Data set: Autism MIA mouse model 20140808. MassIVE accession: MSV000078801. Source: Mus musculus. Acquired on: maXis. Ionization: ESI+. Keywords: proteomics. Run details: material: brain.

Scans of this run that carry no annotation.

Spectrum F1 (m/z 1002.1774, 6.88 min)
TALL (>33%)	137.049 291.066 333.064 556.119 663.128 680.059 681.094 713.551 844.654 939.558

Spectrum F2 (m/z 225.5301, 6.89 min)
TALL (>33%)	134.937 138.959 150.148 162.994 166.965 181.991 184.970 186.011 202.985 206.066

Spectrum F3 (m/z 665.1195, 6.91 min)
TALL (>33%)	344.059 345.072
MEDIUM (8-33%)	152.029 170.041 215.011 222.011 231.278 361.105 511.977 632.180

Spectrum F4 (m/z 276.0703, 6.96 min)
TALL (>33%)	153.961 175.107 190.024 198.937 199.045 212.973 234.951 236.001 236.954 256.023

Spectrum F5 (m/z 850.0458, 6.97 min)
TALL (>33%)	137.044 148.055 343.040 397.011 532.067 640.528 692.061 808.000 808.102 850.055

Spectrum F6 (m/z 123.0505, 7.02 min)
TALL (>33%)	97.996

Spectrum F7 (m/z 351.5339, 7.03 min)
TALL (>33%)	160.133 175.018 238.998 264.029 273.012 276.083 277.343 286.037 291.070 343.052

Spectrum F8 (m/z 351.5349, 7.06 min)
TALL (>33%)	137.046 145.046 153.806 206.020 218.014 260.019 303.965 311.134 314.014 316.093

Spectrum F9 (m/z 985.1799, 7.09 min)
TALL (>33%)	76.035 333.039 344.054 619.996 651.129 655.434 664.110 665.121 667.114 850.159

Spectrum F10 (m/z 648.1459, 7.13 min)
TALL (>33%)	327.080 344.059
MEDIUM (8-33%)	137.040 170.048 198.036 215.010 301.968 328.092 555.950 648.140

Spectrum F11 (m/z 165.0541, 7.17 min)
TALL (>33%)	97.961 114.010 115.971 119.052 123.018 124.976 133.979 134.943 144.991 155.051

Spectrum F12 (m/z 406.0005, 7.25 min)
TALL (>33%)	186.011 342.021 360.025 378.026
MEDIUM (8-33%)	113.036 119.052 326.975 335.988 341.061 351.005

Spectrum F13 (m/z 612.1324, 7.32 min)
TALL (>33%)	130.045 152.040 170.048 291.068 306.115 344.050 345.058 395.431 507.972 515.538

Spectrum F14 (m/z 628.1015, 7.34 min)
TALL (>33%)	148.058 158.064 327.084 532.558
MEDIUM (8-33%)	198.053 244.001 256.004 322.080 477.029 493.556

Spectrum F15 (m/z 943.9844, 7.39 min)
TALL (>33%)	943.980
MEDIUM (8-33%)	159.028 251.068 327.085 344.088 367.043 676.078 682.894 703.194 728.539

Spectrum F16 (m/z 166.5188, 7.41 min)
TALL (>33%)	75.973 121.008 122.998 133.981 135.029 142.033 142.980 144.924 146.959 147.043

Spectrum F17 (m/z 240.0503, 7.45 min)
TALL (>33%)	49.983 134.943 143.940 152.994 153.039 153.996 181.008 215.967 224.972 228.950

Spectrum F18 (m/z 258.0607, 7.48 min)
TALL (>33%)	136.019 147.076 153.039 160.980 163.970 171.998 174.995 193.001 212.020 217.026

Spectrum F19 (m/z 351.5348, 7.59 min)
TALL (>33%)	137.047 148.089 153.036 159.028 168.000 203.967 227.016 300.922 314.013 315.926

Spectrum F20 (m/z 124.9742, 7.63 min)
TALL (>33%)	96.990 97.960 100.986 110.971 110.986 114.008 116.931 116.989 123.038

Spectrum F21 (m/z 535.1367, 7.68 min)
TALL (>33%)	131.097 137.048 279.021 284.033 291.073 302.984 342.990 363.444 395.067 482.892

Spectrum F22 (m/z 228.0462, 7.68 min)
TALL (>33%)	129.964 142.087 166.952 168.991 180.947 181.003 184.973 193.012 209.005 209.933

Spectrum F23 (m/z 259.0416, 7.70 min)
TALL (>33%)	112.991 133.977 149.020 151.007 153.037 193.000 209.005 216.932 219.986 231.018

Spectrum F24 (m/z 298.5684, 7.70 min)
TALL (>33%)	137.046 152.953 153.036 159.914 187.008 191.023 208.023 218.899 223.899 253.010

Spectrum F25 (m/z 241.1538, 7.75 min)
TALL (>33%)	135.996 136.946 153.037 161.997 166.966 181.946 190.037 191.993 224.015 241.155

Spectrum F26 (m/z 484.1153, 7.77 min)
TALL (>33%)	78.032 93.127 137.045 186.056 326.064 347.053 360.013 381.434 389.978 394.890

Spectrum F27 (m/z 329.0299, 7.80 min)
TALL (>33%)	150.983 198.036 295.039 327.083
MEDIUM (8-33%)	194.967 229.944 261.326 262.054 287.984 313.310

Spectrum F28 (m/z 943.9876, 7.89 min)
TALL (>33%)	293.068 456.083 481.984 494.051 524.517 696.098 753.978 772.596 943.981
MEDIUM (8-33%)	703.817

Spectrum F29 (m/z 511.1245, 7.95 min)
TALL (>33%)	267.058
MEDIUM (8-33%)	94.033 264.049 273.058 386.090 439.993 450.706 460.071 462.539 473.028

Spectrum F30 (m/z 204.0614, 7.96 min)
TALL (>33%)	59.980 116.931 138.969 160.031 161.995 169.033 174.981 183.984 184.972 194.989

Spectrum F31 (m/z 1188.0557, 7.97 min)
TALL (>33%)	267.060 943.988
MEDIUM (8-33%)	144.912 146.952 182.080 202.997 268.056 944.992 945.991
SHORT (<8%)	192.148

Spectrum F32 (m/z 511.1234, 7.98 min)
TALL (>33%)	267.060
MEDIUM (8-33%)	132.103 150.984 155.041 264.058 268.062 327.075 349.011 424.991 439.935

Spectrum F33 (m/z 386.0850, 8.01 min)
TALL (>33%)	264.054 273.055 326.053
MEDIUM (8-33%)	97.026 230.973 251.005 264.211 267.058 282.049 319.080

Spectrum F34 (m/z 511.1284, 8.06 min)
TALL (>33%)	267.058
MEDIUM (8-33%)	113.037 256.173 261.978 268.061 326.053 348.044 371.077 386.084 464.491

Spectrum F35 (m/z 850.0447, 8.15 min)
TALL (>33%)	639.118 732.989 807.987 809.024
MEDIUM (8-33%)	561.043 571.078 592.937 716.098 790.919 850.044

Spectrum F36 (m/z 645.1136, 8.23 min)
TALL (>33%)	401.052 459.111 496.090
MEDIUM (8-33%)	137.044 301.018 354.029 393.705 404.010 488.079 489.016

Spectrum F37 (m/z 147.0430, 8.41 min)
TALL (>33%)	103.864 106.967 116.968 124.973 126.009 126.986 127.076 133.976 142.981 143.973

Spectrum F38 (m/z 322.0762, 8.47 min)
TALL (>33%)	132.113 152.035 194.041 210.910 216.900 240.046 241.066 258.061 262.968 292.902

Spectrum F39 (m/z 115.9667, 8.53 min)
TALL (>33%)	100.992

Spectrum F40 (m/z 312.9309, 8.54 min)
TALL (>33%)	276.905 294.919 295.216 312.928
MEDIUM (8-33%)	146.993 247.958 270.907 277.905 288.973 295.916

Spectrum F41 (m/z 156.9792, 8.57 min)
TALL (>33%)	96.996 124.973 133.979 147.012
MEDIUM (8-33%)	106.987 115.968 116.975 134.980 142.988 143.078

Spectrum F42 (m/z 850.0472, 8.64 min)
TALL (>33%)	207.092 408.001 620.580 630.242 632.961 675.940 676.948 807.983 808.004 850.052

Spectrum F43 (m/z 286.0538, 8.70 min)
TALL (>33%)	110.031 115.042 147.014 152.060 158.995 184.967 209.016 215.920 231.030 240.035

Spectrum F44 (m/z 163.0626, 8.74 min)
TALL (>33%)	97.955 114.957 116.974 119.020 124.976 125.976 133.980 137.039 142.982 153.976

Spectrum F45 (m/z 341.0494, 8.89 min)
TALL (>33%)	152.057 170.042 244.937 252.987 278.076 288.021 289.028 299.902 309.051 332.049

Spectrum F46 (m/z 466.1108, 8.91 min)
TALL (>33%)	129.886 152.022 154.032 181.000 216.029 234.048 319.060 337.073 368.981 391.070

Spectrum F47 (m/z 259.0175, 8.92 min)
TALL (>33%)	119.033 157.989 158.134 188.981 210.985 216.028 228.993 233.989 238.984 256.993

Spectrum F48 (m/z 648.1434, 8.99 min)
TALL (>33%)	327.081 344.055 584.346
MEDIUM (8-33%)	291.087 429.059 438.027 472.515 478.668 490.081 515.566

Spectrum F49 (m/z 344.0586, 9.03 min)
TALL (>33%)	344.061
MEDIUM (8-33%)	133.053 152.033 170.041 183.050 209.969 215.015 242.005 248.955 296.927

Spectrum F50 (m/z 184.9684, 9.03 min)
TALL (>33%)	120.956 125.015 133.977 138.015 142.021 150.037 155.032 156.017 156.980 164.044

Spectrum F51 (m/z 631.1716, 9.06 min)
TALL (>33%)	327.080
MEDIUM (8-33%)	259.026 305.117 328.078 490.666 514.027 548.492 573.456 573.518 598.869

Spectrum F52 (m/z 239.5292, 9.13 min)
TALL (>33%)	153.027 156.978 190.030
MEDIUM (8-33%)	119.028 140.989 171.110 181.005 182.007 193.131 226.029

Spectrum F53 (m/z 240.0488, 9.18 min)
TALL (>33%)	140.990 144.018 153.015 157.011 167.026 169.022 181.008 190.023 190.040 227.982

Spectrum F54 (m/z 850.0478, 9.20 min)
TALL (>33%)	212.077 327.077 543.039 671.944 691.579 693.034 744.491 808.000 808.006 850.049

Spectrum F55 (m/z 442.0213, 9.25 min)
TALL (>33%)	220.071 231.979 249.993 343.048 344.013 361.060 376.996 406.007 406.468 424.006

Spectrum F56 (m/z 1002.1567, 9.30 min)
TALL (>33%)	327.091 681.091 682.113 686.072
MEDIUM (8-33%)	235.867 307.055 378.054 682.079 686.141 789.986

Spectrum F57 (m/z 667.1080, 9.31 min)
TALL (>33%)	344.059
MEDIUM (8-33%)	167.996 170.041 215.020 318.043 343.039 345.061 349.058 582.990 664.112

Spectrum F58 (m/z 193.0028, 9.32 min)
TALL (>33%)	158.029 167.033
MEDIUM (8-33%)	114.021 123.025 140.008 142.018 146.027 151.996 172.032 173.027

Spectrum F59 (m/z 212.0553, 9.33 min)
TALL (>33%)	106.966 120.953 133.979 136.940 149.022 158.022 172.975 176.040 181.030 190.032

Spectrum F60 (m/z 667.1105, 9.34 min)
TALL (>33%)	344.059
MEDIUM (8-33%)	170.041 215.014 298.044 331.046 343.039 349.064 361.062 664.128 665.143
